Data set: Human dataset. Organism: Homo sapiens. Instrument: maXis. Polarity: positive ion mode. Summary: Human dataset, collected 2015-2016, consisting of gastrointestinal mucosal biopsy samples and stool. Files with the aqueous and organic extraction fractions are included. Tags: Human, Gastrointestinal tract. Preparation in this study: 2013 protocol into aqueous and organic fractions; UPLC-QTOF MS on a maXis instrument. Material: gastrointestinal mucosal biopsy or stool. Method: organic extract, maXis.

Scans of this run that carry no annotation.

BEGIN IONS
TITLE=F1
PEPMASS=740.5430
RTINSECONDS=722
599.519 100
313.282 59
184.078 47
600.522 40
601.528 14
314.286 12
203.185 9
330.288 8
239.244 6
119.089 6
269.234 5
133.105 5
282.287 4
361.282 4
END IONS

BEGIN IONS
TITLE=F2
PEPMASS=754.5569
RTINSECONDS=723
184.078 100
146.986 88
754.558 54
571.485 52
695.482 39
549.502 29
572.488 19
696.485 19
550.506 17
573.489 7
694.536 6
185.081 6
551.509 6
439.231 5
END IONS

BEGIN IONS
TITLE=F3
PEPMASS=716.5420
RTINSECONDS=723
575.519 100
576.521 50
184.078 29
577.526 21
306.291 9
263.242 9
337.284 7
123.119 6
137.135 6
239.244 5
313.284 5
282.286 5
97.104 4
95.089 4
END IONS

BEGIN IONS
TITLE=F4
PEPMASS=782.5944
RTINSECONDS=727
184.081 100
782.593 23
185.082 21
125.003 7
END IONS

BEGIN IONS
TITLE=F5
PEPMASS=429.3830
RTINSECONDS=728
165.095 100
219.145 19
177.095 19
191.111 18
429.383 18
163.116 18
205.128 17
149.100 13
166.097 13
233.161 9
187.115 8
201.132 7
179.110 7
177.132 7
137.100 6
135.083 6
230.169 6
175.116 6
261.193 5
189.131 5
159.085 5
317.256 5
149.136 4
159.121 4
178.095 4
END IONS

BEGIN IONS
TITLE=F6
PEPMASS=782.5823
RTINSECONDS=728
184.079 100
185.079 36
782.579 27
125.001 12
186.079 5
END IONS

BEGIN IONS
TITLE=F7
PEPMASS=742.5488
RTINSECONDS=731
184.074 100
601.519 49
602.523 27
185.076 11
599.504 9
313.275 6
605.548 6
603.530 6
124.998 6
137.132 5
339.289 5
265.254 5
135.119 4
END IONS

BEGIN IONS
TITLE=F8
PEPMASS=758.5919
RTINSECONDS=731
184.081 100
185.081 29
758.590 25
125.003 9
END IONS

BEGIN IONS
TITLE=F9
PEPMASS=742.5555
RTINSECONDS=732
601.531 100
184.077 98
602.533 50
603.539 12
599.518 8
263.241 8
306.285 7
265.259 7
339.297 7
125.002 7
95.088 6
185.080 6
109.105 5
175.152 5
121.103 5
313.279 4
END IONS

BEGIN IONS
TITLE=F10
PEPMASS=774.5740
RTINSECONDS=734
184.081 100
385.289 70
386.292 24
390.293 20
185.085 11
292.314 7
146.987 6
305.296 5
391.299 5
597.505 5
149.138 5
633.547 5
772.642 4
121.105 4
END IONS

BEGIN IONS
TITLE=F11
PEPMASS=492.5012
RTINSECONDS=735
264.281 100
236.248 82
254.256 40
282.294 39
237.253 20
265.286 20
252.283 12
184.087 12
224.245 12
186.079 10
264.317 9
247.257 8
253.289 8
125.133 8
255.267 8
161.069 8
204.202 8
345.032 8
110.102 7
211.932 7
269.288 7
252.252 6
225.237 6
256.274 6
266.289 6
397.269 6
95.092 6
156.181 6
284.298 5
220.224 5
238.257 5
240.839 5
92.971 5
214.961 5
254.045 5
285.251 5
END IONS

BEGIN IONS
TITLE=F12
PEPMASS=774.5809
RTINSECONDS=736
385.293 100
184.082 80
386.296 25
390.295 23
185.085 20
633.553 13
131.092 9
391.297 8
146.986 8
105.075 8
387.301 8
119.091 7
354.306 6
147.124 5
634.556 5
305.301 5
292.318 5
159.126 5
145.106 5
135.123 5
597.517 5
143.092 4
147.087 4
133.105 4
END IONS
